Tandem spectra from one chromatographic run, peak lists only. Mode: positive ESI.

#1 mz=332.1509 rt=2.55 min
mz = [149.061,105.034,106.039,82.064,272.993,77.035,141.997,164.987,320.045,172.956,186.923,114.101,166.985,150.067,178.017,216.063,84.090,109.898]
I = [100.0,96.9,30.9,17.2,13.8,13.3,12.6,12.3,11.4,11.1,11.1,10.9,10.9,9.7,8.5,8.5,7.2,6.0]

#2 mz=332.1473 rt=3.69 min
mz = [149.060,105.033,130.089,107.090,156.082,61.930,174.906,150.062,133.106,124.088,127.091,84.987,225.162,184.993,127.073,198.926,244.918]
I = [100.0,50.9,17.5,15.6,14.2,13.3,13.3,11.7,11.3,10.7,10.3,10.1,9.9,8.0,5.5,5.5,5.3]

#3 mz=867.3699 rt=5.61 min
mz = [453.167,454.171,455.166,646.022,453.068,437.192,374.663,458.798,337.098,134.023,318.181,372.731,332.406,489.069,710.064,438.276,336.843,401.416]
I = [100.0,28.4,10.8,5.8,5.5,5.4,5.2,4.9,4.8,4.7,4.6,4.6,4.4,4.4,4.3,4.2,4.1,4.1]

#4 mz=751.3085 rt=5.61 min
mz = [437.191,438.201,439.194,367.248,116.919,343.180,438.255,454.148,206.148,549.853,187.089,506.101,140.075,455.185,338.104,268.173,302.875,337.108]
I = [100.0,30.9,10.9,6.0,5.9,5.6,4.9,4.9,4.7,4.6,4.5,4.3,4.3,4.2,4.1,3.9,3.8,3.7]

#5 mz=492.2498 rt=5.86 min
mz = [492.249,489.298,268.098,241.122,237.095,315.069,98.983,123.081,170.053,488.239,181.024,323.089,121.103,187.043,145.081,301.959,211.124,136.037]
I = [100.0,7.1,6.0,5.3,5.2,4.8,4.7,4.7,4.7,4.7,4.6,4.5,4.5,4.4,4.3,4.3,4.2,4.1]

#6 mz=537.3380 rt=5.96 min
mz = [420.307,148.075,252.008,277.105,421.312,224.837,270.006,497.204,383.133,337.105,293.075,309.165,409.183,442.292,251.917,321.234,238.045,325.291]
I = [100.0,14.0,13.8,13.8,13.3,12.5,12.5,12.5,12.3,12.0,11.8,11.4,11.4,11.4,10.5,10.5,10.3,10.1]

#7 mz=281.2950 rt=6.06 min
mz = [281.295,97.077,192.092,198.147,260.866,95.084,203.086,109.118,241.115,113.111,181.166,148.084,158.105,213.107,140.122,242.126,111.093,147.111]
I = [100.0,16.9,9.4,9.4,9.4,9.3,9.0,8.8,7.6,7.5,7.1,6.8,6.8,6.8,6.7,6.3,6.0,6.0]

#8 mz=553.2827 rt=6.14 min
mz = [553.282,494.267,421.244,465.230,479.251,451.223,509.290,476.266,422.236,525.234,453.217,377.034,435.256,402.795,495.271,510.294,450.289,467.231]
I = [100.0,10.1,6.9,6.0,3.9,3.6,3.1,3.0,3.0,2.6,2.5,2.4,2.4,2.3,2.3,2.3,2.2,2.2]

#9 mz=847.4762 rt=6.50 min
mz = [443.219,444.224,383.198,445.214,367.221,443.277,446.229,384.200,427.241,384.391,272.113,440.826,442.280,140.068,387.194,385.207,503.139,87.089]
I = [100.0,22.9,15.6,13.5,7.7,5.8,5.7,5.4,5.2,4.6,4.6,3.8,3.8,3.7,3.7,3.5,3.5,3.5]

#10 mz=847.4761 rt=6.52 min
mz = [443.219,444.223,367.223,445.229,383.204,370.238,216.926,387.249,236.942,164.921,248.994,380.352,203.049,500.343,384.203,385.199,109.105,327.906]
I = [100.0,35.3,17.7,16.1,14.2,13.8,12.5,12.1,11.7,11.3,11.3,10.7,10.6,10.4,10.2,10.0,9.8,9.8]

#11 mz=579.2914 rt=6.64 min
mz = [301.143,302.144,187.222,305.207,255.050,485.221,301.199,134.998,501.941,337.098,298.830,303.147,191.027,227.144,285.025,295.219,198.977,245.082]
I = [100.0,31.3,12.5,10.6,10.4,10.3,10.0,9.7,9.2,8.8,8.6,8.5,8.2,8.2,8.2,8.0,7.9,7.9]

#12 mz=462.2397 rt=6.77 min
mz = [462.238,182.058,250.177,117.080,372.252,374.262,131.091,168.112,162.092,127.031,164.106,215.065,289.987,115.969,163.149,258.177,393.976,85.978]
I = [100.0,17.6,15.9,13.3,13.1,11.6,11.5,10.6,9.6,9.2,8.8,8.8,8.5,8.4,8.4,8.3,8.3,8.1]

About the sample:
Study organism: Porites
Instrument: maXis
Study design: Metabolomics of coral and algal interface samples, with Porites coral listed as the organism. Blanks and pooled QC runs are included.
Method: maXis QTOF
Project: Coral Interface Metabolomics
Keywords: Coral
